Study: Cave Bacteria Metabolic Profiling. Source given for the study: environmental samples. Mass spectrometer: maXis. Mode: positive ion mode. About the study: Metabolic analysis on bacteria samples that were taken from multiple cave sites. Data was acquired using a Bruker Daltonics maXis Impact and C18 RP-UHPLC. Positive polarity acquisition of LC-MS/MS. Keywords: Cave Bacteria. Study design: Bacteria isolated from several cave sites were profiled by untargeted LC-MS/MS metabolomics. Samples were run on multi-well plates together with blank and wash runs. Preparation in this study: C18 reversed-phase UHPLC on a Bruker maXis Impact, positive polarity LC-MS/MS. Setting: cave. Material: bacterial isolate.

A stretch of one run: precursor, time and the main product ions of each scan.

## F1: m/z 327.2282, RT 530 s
m/z: 327.229,325.214,164.154,138.136,265.116,183.141,106.034,95.086,88.017,162.109,152.985,169.102,202.876,105.066,114.131,135.113,153.078,229.124
I(rel): 100,11,9,8,8,7,7,7,7,7,6,6,6,6,6,6,6,6

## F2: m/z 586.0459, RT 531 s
m/z: 558.015,586.044,393.969,475.993,559.019,583.547,493.990,413.969,301.139,133.090,253.153,248.920,476.964,113.906,218.900,263.039,273.108,337.961
I(rel): 100,65,21,19,16,13,13,12,11,10,10,10,10,9,9,9,9,9

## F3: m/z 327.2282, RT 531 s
m/z: 327.230,95.085,325.206,147.050,163.059,177.133,173.038,130.073,152.146,116.973,193.873,121.063,304.290,149.038,284.292,143.086,79.051,224.068
I(rel): 100,18,13,10,10,10,9,9,9,9,9,9,9,9,9,8,8,8

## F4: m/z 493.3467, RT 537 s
m/z: 493.349,229.139,351.248,217.106,323.188,203.188,451.260,153.076,284.968,312.170,326.983,411.206,254.163,270.931,491.114,224.002,364.324,459.817
I(rel): 100,20,15,15,14,14,14,13,13,13,13,12,11,11,11,11,11,11

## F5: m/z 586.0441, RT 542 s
m/z: 558.014,586.048,559.021,393.965,475.995,496.006,207.956,455.986,435.975,195.129,268.991,411.979,254.924,173.098,325.210,331.952,560.013,301.213
I(rel): 100,33,25,22,16,14,12,12,11,10,10,9,9,8,8,8,8,8

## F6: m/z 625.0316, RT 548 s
m/z: 622.028,623.030,540.004,477.987,558.014
I(rel): 100,34,12,6,4

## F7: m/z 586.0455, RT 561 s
m/z: 558.014,586.049,559.018,455.982,475.991,145.122,100.089,393.966,331.953,321.242,413.970,287.943,87.098,188.030,243.291,99.994,125.988,290.073
I(rel): 100,56,22,18,16,15,14,12,11,9,9,8,7,7,7,6,6,6

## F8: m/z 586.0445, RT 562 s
m/z: 558.013,586.043,475.992,559.013,413.972,455.980,125.989,351.953,391.973,393.968,120.999,245.936,312.025,95.090,494.011,245.968,245.077,200.063
I(rel): 100,36,23,18,15,12,8,8,8,7,7,7,7,7,7,7,7,6

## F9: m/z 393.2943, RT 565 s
m/z: 149.023,393.296,150.024,191.178,107.083,151.027,257.187,149.060,281.171
I(rel): 100,25,17,5,5,5,5,5,4

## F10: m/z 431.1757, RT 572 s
m/z: 431.177,416.153,415.146,401.129,429.309,415.355,417.158,164.987,210.990,389.125,429.421,289.268,219.187,227.160,105.068,296.168,393.291,150.139
I(rel): 100,11,8,6,5,4,4,4,4,4,4,3,3,3,3,3,3,3

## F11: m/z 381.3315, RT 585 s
m/z: 381.332,338.340,95.084,321.315,165.098,158.107,289.190,197.127,149.132,164.159,119.087,121.104,363.315,194.163,133.112,282.279,219.123,263.235
I(rel): 100,18,16,14,13,12,11,11,10,10,10,10,10,10,9,9,9,9

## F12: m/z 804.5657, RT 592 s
m/z: 117.091,389.246,679.458,447.288,505.334,175.131,563.372,108.085,737.496,503.311,115.075,331.207,233.173,507.336,215.145,795.531,157.105,621.415
I(rel): 100,75,73,68,65,62,57,49,48,41,41,38,37,32,31,29,29,29

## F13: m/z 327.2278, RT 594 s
m/z: 327.226,325.209,107.085,213.161,287.867,111.117,147.117,216.875,245.877,114.090,217.156,235.898,109.102,134.137,159.113,239.883,284.294,129.831
I(rel): 100,21,14,13,11,11,9,9,8,8,8,8,8,8,8,8,8,8

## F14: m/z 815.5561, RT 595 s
m/z: 815.557,99.080,737.485,381.301,117.091,157.118,175.133,505.331,115.076,506.348,206.142,167.011,813.552,447.285,331.219,351.238,448.290,621.416
I(rel): 100,9,8,8,7,7,6,6,5,5,5,5,5,5,5,5,5,5

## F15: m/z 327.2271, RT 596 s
m/z: 327.225,97.102,284.286,95.088,107.969,91.056,147.081,283.174,175.085,145.104,150.005,205.113,227.100,257.255,325.213,201.209,267.175,199.021
I(rel): 100,24,14,14,13,12,11,11,10,10,10,10,10,10,10,10,10,9

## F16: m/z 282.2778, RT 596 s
m/z: 161.095,195.113,149.020,149.099,159.114,177.128,133.096,145.064,173.101,215.141,141.067,83.085,240.145,132.098,109.100,96.094,147.083,171.082
I(rel): 100,77,76,66,63,62,60,60,57,56,52,49,49,48,47,44,44,44

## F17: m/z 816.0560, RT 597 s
m/z: 816.060,795.537,814.550,95.089,389.250,448.287,563.363,215.148,246.841,161.125,515.405,737.504,272.191,507.283,518.202,233.174,258.180,264.194
I(rel): 100,11,10,9,9,9,9,8,8,8,8,8,7,7,7,7,7,7

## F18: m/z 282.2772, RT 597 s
m/z: 171.115,116.108,133.972,145.104,211.153,133.101,241.158,95.084,171.084,197.129,230.875,143.080,134.097,177.123,198.094,243.206,92.059,157.103
I(rel): 100,83,62,59,56,55,52,48,48,45,45,44,44,43,43,43,42,42

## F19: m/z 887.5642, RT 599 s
m/z: 887.565,108.085,85.029,214.143,250.135,188.907,146.061,339.101,470.378,190.903,237.102,602.553,115.076,369.284,447.298,385.733,714.439,111.119
I(rel): 100,8,4,4,4,3,3,3,3,3,3,3,3,3,3,3,3,3

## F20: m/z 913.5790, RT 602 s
m/z: 913.580,145.058,387.267,388.268,774.005,158.968,147.086,473.159,197.113,157.156,579.097,742.567,278.007,910.760,510.992,186.122,326.279,353.176
I(rel): 100,3,3,3,3,2,2,2,2,2,2,2,2,2,2,2,2,2

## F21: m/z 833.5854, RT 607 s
m/z: 117.090,389.247,505.331,175.132,621.413,447.290,233.171,563.373,679.452,99.080,619.397,197.114,186.123,157.100,313.196,291.215,487.323,680.466
I(rel): 100,60,58,54,53,51,41,39,37,33,33,32,31,30,30,27,27,27

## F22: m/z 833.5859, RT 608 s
m/z: 447.289,233.175,389.248,117.090,621.418,679.458,186.123,175.133,563.375,331.209,737.500,118.092,795.541,115.077,157.122,448.295,157.104,564.377
I(rel): 100,95,83,79,65,64,60,59,58,50,47,46,45,42,41,34,34,32

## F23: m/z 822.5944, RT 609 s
m/z: 117.090,108.084,137.107,175.133,115.074,233.170,157.122,622.007,87.049,367.261,79.065,99.083,234.183,101.099,309.222,217.205,373.255,114.093
I(rel): 100,59,53,47,46,33,24,18,17,16,15,15,15,14,14,14,14,14

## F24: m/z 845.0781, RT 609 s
m/z: 845.076,621.415,843.572,563.374,186.123,564.375,447.286,622.415,679.459,117.088,448.288,185.117,389.245,506.332,843.485,157.125,387.243,643.530
I(rel): 100,15,12,12,11,10,9,8,7,6,6,6,6,6,6,5,5,5

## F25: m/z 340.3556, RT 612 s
m/z: 340.356,338.341,107.085,135.118,100.074,88.076,102.093,142.123,121.097,214.217,161.133,86.099,93.068,81.069,175.025,144.150,268.262,97.100
I(rel): 100,11,10,9,7,7,7,6,6,6,6,5,5,4,4,4,4,4

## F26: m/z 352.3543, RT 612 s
m/z: 352.355,170.152,107.085,53.987,86.095,284.293,112.076,206.116,265.096,216.149,90.963,137.135,93.068,168.149,263.145,126.091,322.126,127.082
I(rel): 100,8,6,5,5,5,4,4,4,4,4,4,4,4,4,3,3,3

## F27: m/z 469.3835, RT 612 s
m/z: 469.383,329.178,466.521,151.152,153.005,151.011,353.191,266.285,270.280,368.264,467.251,95.087,230.250,81.070,134.103,466.504,212.011,327.255
I(rel): 100,12,9,9,7,7,7,7,7,7,7,6,6,6,6,6,6,6

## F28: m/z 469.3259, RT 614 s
m/z: 469.324,329.171,467.526,302.199,255.237,271.173,127.046,135.041,172.014,338.769,335.800,369.139,408.232,186.103,123.118,427.152,467.326,160.991
I(rel): 100,63,63,55,52,50,46,46,44,44,43,43,42,41,40,40,40,39

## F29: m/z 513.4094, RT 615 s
m/z: 513.410,256.264,283.258,337.858,114.091,98.099,381.812,190.902,511.343,469.339,310.090,110.028,200.234,307.112,384.230,211.143,239.139,270.947
I(rel): 100,13,13,8,7,6,6,6,6,6,6,5,5,5,5,5,5,5

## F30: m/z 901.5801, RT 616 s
m/z: 901.580,175.130,293.207,388.284,115.074,395.233,685.282,207.211,225.220,247.066,190.901,370.266,510.166,155.082,222.982,282.817,284.830,332.277
I(rel): 100,4,3,3,3,3,3,3,2,2,2,2,2,2,2,2,2,2

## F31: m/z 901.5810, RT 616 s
m/z: 901.582,319.180,387.269,457.279,208.922,248.133,389.284,332.288,369.326,222.131,166.052,604.424,214.895,639.272,349.250,853.537,225.220,356.234
I(rel): 100,5,4,4,4,4,3,3,3,3,3,3,3,3,3,3,3,3

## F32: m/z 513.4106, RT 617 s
m/z: 513.410,283.261,256.261,327.226,257.264,333.201,469.324,81.071,261.252,84.042,357.117,471.811,178.997,213.092,190.964,205.010,285.266,459.262
I(rel): 100,22,21,10,10,8,8,7,7,7,7,7,6,6,6,6,6,6

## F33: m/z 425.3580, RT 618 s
m/z: 425.357,423.367,174.986,367.252,409.265,423.268,97.108,139.112,221.057,329.233,123.116,109.104,158.998,142.126,149.043,382.125,171.033,409.400
I(rel): 100,16,16,12,12,11,10,10,10,9,9,9,8,8,8,8,8,8

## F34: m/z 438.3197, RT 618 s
m/z: 367.237,368.240,149.022,201.040,84.048,270.051,394.397,423.362,269.111,150.035,399.214,151.010,181.048,206.105,221.111,242.288,261.166,156.086
I(rel): 100,30,19,15,15,13,12,11,11,11,11,11,11,11,10,10,10,10

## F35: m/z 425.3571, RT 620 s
m/z: 425.357,245.126,174.988,423.311,131.002,343.195,149.043,324.324,422.304,109.100,264.911,109.060,308.266,385.306,220.039,234.106,321.282,153.022
I(rel): 100,16,14,13,11,11,10,10,10,10,10,9,9,9,9,9,9,9

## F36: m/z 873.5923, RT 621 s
m/z: 873.594,621.410,175.132,117.089,389.251,505.331,680.471,563.371,233.166,622.423,447.290,157.120,231.156,795.534,679.454,506.332,300.057,270.724
I(rel): 100,11,9,7,7,6,6,5,5,5,5,5,4,4,4,4,4,4

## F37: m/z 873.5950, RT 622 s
m/z: 873.597,115.074,389.247,175.132,503.321,795.542,505.326,390.245,447.289,679.450,186.123,99.080,327.286,233.173,796.529,117.091,680.456,737.499
I(rel): 100,11,11,10,8,8,8,7,6,6,6,5,5,5,5,4,4,4

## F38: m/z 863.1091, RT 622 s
m/z: 447.292,389.247,679.452,117.092,505.331,563.370,233.172,448.295,621.412,115.075,244.165,157.120,853.577,175.134,390.251,737.496,331.209,291.215
I(rel): 100,74,72,58,45,44,42,42,42,35,33,33,31,31,31,29,28,26

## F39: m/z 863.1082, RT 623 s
m/z: 447.290,505.332,621.413,389.248,186.123,117.091,233.173,175.133,738.501,390.252,680.457,563.373,854.582,313.199,679.458,795.543,331.210,157.120
I(rel): 100,73,65,53,52,52,51,43,39,35,34,33,33,33,32,31,29,27

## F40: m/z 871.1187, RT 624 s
m/z: 157.121,679.457,505.335,447.291,291.212,331.206,117.092,99.080,175.137,233.173,448.296,186.124,795.539,854.588,563.378,389.250,215.148,313.189
I(rel): 100,98,79,70,67,62,57,51,49,49,48,46,44,44,42,41,40,40

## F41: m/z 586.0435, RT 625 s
m/z: 558.014,586.041,559.014,475.994,413.977,393.967,115.076,309.955,373.956,380.243,438.287,293.929,310.994,331.955,379.000,448.287,496.831,455.983
I(rel): 100,45,20,18,13,13,12,12,12,11,9,9,9,9,9,9,9,8

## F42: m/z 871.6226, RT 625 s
m/z: 117.091,563.377,737.492,389.249,679.454,505.329,621.409,186.124,506.337,175.132,108.083,738.497,233.175,447.288,619.389,197.116,795.537,487.317
I(rel): 100,57,53,52,51,46,43,42,41,39,37,37,36,36,35,35,34,32

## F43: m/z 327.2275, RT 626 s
m/z: 327.228,222.865,233.897,325.209,284.291,243.885,191.143,210.884,240.876,215.889,282.276,285.182,257.260,119.091,230.887,261.963,192.876,220.868
I(rel): 100,14,13,12,11,10,10,10,8,7,7,7,7,6,6,6,6,6

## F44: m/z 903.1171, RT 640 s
m/z: 903.119,389.248,737.503,117.092,447.290,563.373,215.143,621.417,186.122,901.614,622.417,679.458,273.189,680.475,506.349,157.105,175.129,796.542
I(rel): 100,11,9,8,6,6,6,5,5,5,5,4,4,4,4,4,4,4

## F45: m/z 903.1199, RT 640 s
m/z: 903.121,117.091,186.124,901.619,447.290,389.250,563.375,175.131,505.335,737.498,795.545,564.376,853.577,621.414,796.551,680.469,679.458,235.159
I(rel): 100,9,9,8,7,7,7,6,6,5,5,5,5,5,4,4,4,3

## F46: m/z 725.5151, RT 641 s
m/z: 725.513,483.289,299.253,685.430,497.265,89.057,484.291,683.427,247.201,289.289,116.123,101.023,483.357,326.275,203.043,269.875,278.127,95.079
I(rel): 100,31,22,16,12,11,11,11,10,10,9,9,9,9,9,9,9,8

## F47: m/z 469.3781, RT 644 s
m/z: 469.383,287.172,169.003,223.104,185.013,231.046,339.175,142.945,199.027,247.064,217.033,467.401,189.041,203.021,240.065,94.068,166.087,212.237
I(rel): 100,13,10,10,10,8,8,7,7,6,6,6,6,6,6,6,6,6

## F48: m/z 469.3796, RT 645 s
m/z: 469.382,287.174,191.004,104.971,155.018,189.002,343.192,337.165,421.255,106.978,167.040,192.999,347.955,283.097,339.180,225.089,218.879,224.112
I(rel): 100,12,8,8,7,7,6,6,6,5,5,5,5,5,5,5,5,5

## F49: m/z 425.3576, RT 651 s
m/z: 425.359,174.990,185.009,199.024,189.008,167.038,95.087,158.992,173.008,169.038,176.985,200.994,198.998,184.983,155.040,126.971,181.051,273.108
I(rel): 100,36,28,24,24,20,19,18,18,17,17,17,16,15,13,13,13,13

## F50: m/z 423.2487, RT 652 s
m/z: 174.989,189.005,181.052,185.010,158.993,184.986,199.024,199.000,241.079,341.196,156.980,237.114,421.225,145.013,190.010,167.038,116.984,177.005
I(rel): 100,71,68,68,66,63,63,56,56,54,52,52,50,50,49,49,46,46

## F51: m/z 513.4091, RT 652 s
m/z: 513.410,469.374,283.264,256.261,287.172,257.267,299.187,254.099,405.170,101.075,156.076,284.269,470.375,229.241,344.231,412.259,230.076,288.164
I(rel): 100,34,21,16,12,11,10,10,9,9,9,9,9,9,9,9,9,9

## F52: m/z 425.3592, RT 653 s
m/z: 425.356,185.008,177.006,170.995,191.001,203.024,164.996,269.100,189.005,174.995,199.026,172.987,341.197,198.999,184.986,143.002,217.045,176.982
I(rel): 100,36,30,22,22,21,21,20,20,20,19,18,18,17,17,17,16,16

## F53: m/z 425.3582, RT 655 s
m/z: 425.356,158.994,189.003,213.046,176.987,173.007,195.069,343.186,170.997,169.012,217.030,177.005,139.008,174.996,167.011,181.055,259.092,227.050
I(rel): 100,24,21,21,20,16,16,16,15,15,14,13,11,11,11,11,10,10

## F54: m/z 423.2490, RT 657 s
m/z: 199.028,158.996,174.989,173.010,213.044,341.194,161.992,185.013,118.990,176.985,155.004,237.117,181.050,140.997,170.997,184.984,116.972,190.999
I(rel): 100,98,88,82,63,54,50,49,48,48,42,42,42,41,40,40,39,39

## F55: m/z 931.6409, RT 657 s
m/z: 931.640,737.495,117.091,505.327,621.419,929.617,795.538,911.630,854.577,447.297,796.558,679.452,389.251,206.139,853.590,215.147,371.235,186.124
I(rel): 100,9,9,8,7,6,6,5,5,5,5,5,5,5,5,5,5,4

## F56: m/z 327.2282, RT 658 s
m/z: 327.228,215.889,210.884,325.212,233.897,228.896,217.884,235.891,192.872,238.877,263.889,117.961,220.869,230.862,116.974,245.879,234.905,236.894
I(rel): 100,36,33,31,25,21,19,16,16,16,15,15,14,12,12,11,10,10

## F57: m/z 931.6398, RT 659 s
m/z: 931.640,186.124,853.590,621.411,157.104,99.082,505.335,679.457,737.495,175.131,389.251,563.379,273.180,244.165,929.610,447.288,117.090,177.118
I(rel): 100,9,7,7,7,5,5,5,5,5,5,4,4,4,4,4,4,4

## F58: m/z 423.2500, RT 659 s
m/z: 174.990,170.996,153.020,173.008,185.010,167.033,189.006,359.209,143.001,131.004,146.982,160.992,184.985,199.030,339.189,157.034,421.233,201.037
I(rel): 100,79,75,71,68,61,60,53,52,52,51,49,47,47,43,41,41,39

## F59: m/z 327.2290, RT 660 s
m/z: 327.229,233.901,243.882,215.888,210.883,217.884,194.865,251.911,238.876,263.894,325.214,245.881,235.895,192.874,118.968,261.893,230.878,202.868
I(rel): 100,15,15,15,15,15,11,10,9,9,9,8,8,7,6,6,6,5

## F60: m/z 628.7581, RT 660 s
m/z: 628.756,380.239,447.286,563.374,380.744,621.410,505.331,525.362,325.246,247.048,379.743,314.203,613.977,390.253,612.909,301.095,379.240,273.072
I(rel): 100,13,11,11,11,11,10,10,10,9,9,9,9,9,9,9,9,8

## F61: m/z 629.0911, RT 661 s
m/z: 629.092,466.299,621.414,175.132,563.371,389.250,505.339,371.245,447.298,394.148,525.350,619.560,155.081,342.210,438.779,325.213,117.094,181.103
I(rel): 100,16,14,13,13,13,12,12,12,12,12,10,9,8,8,7,7,7

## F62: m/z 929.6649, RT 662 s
m/z: 563.378,215.144,186.121,157.101,99.080,117.090,233.176,447.290,679.463,389.246,737.503,911.643,244.162,505.334,262.195,795.543,853.580,506.340
I(rel): 100,81,80,70,67,65,64,61,56,50,49,47,41,39,38,34,33,31

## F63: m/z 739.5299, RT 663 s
m/z: 739.530,483.291,497.302,498.303,109.025,569.389,629.091,484.296,313.266,115.038,299.254,327.267,127.038,424.005,235.245,297.104,511.329,347.014
I(rel): 100,19,6,6,4,4,4,4,4,3,3,3,3,3,3,2,2,2

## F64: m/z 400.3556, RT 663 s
m/z: 400.354,115.965,117.958,172.129,116.972,119.957,343.210,147.007,176.990,393.977,375.953,135.969,185.018,385.334,395.963,311.945,126.988,375.109
I(rel): 100,28,28,14,12,12,11,11,10,10,10,10,9,9,9,9,8,8

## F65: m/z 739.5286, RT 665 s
m/z: 739.527,483.289,485.297,497.305,317.189,339.014,469.275,173.082,350.243,429.240,461.318,569.324,269.059,115.038,401.231,570.378,648.432,318.069
I(rel): 100,16,13,12,11,11,10,9,9,9,9,9,9,9,9,9,9,9

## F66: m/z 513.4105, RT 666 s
m/z: 513.410,257.266,256.262,283.262,228.233,283.229,95.052,305.034,281.085,169.966,285.273,197.136,252.078,241.067,273.183,235.160,199.145,284.281
I(rel): 100,16,13,13,8,8,8,7,7,7,7,7,7,7,7,6,6,6

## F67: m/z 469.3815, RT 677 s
m/z: 469.385,199.031,241.070,466.531,341.169,337.161,116.986,143.007,195.074,339.164,187.008,241.043,376.338,245.105,170.991,217.054,213.046,162.980
I(rel): 100,10,8,8,7,7,7,6,6,6,6,6,6,6,5,5,5,5

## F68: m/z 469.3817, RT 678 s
m/z: 469.382,170.998,357.192,344.194,375.257,339.183,172.137,179.101,232.040,197.010,283.095,120.083,201.020,333.107,170.041,363.789,50.925,135.969
I(rel): 100,8,7,7,7,6,6,6,6,6,6,6,6,6,6,6,5,5

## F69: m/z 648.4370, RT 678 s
m/z: 648.439,438.284,447.289,496.334,186.125,409.261,448.298,621.419,380.243,351.233,646.511,505.324,313.197,389.240,645.944,176.137,367.240,601.725
I(rel): 100,13,12,12,11,11,10,10,9,8,8,8,7,7,7,7,6,6

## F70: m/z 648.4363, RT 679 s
m/z: 648.438,342.216,438.287,646.492,389.254,313.205,563.366,645.489,409.267,157.120,447.293,410.270,109.102,448.291,554.364,350.227,352.219,261.137
I(rel): 100,18,17,15,14,13,12,11,10,10,10,9,8,8,8,8,8,8

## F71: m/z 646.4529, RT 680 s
m/z: 389.252,447.291,438.285,564.391,563.376,313.192,351.225,505.333,380.251,331.211,621.411,89.063,99.080,117.094,438.787,315.195,583.387,115.076
I(rel): 100,60,59,57,53,52,48,46,43,41,41,37,36,35,35,34,34,33

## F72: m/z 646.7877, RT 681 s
m/z: 447.290,496.827,389.251,554.872,496.334,621.418,409.264,505.324,380.239,410.262,169.135,331.206,503.307,371.739,499.178,203.097,328.685,81.070
I(rel): 100,58,52,52,50,46,46,44,44,44,40,39,39,36,33,32,32,32

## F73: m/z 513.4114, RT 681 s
m/z: 513.410,256.262,283.263,185.009,444.956,327.231,313.210,343.218,435.273,511.443,228.227,429.841,280.063,380.169,461.322,201.164,209.078,142.988
I(rel): 100,31,16,11,10,9,9,9,8,8,8,8,8,8,8,8,8,8

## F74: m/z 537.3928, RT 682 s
m/z: 537.394,535.319,158.961,256.265,363.787,455.097,149.099,225.083,241.073,267.107,175.013,411.182,444.810,174.988,301.227,326.193,283.045,327.232
I(rel): 100,45,10,9,8,8,7,7,7,7,7,7,7,7,7,7,7,7
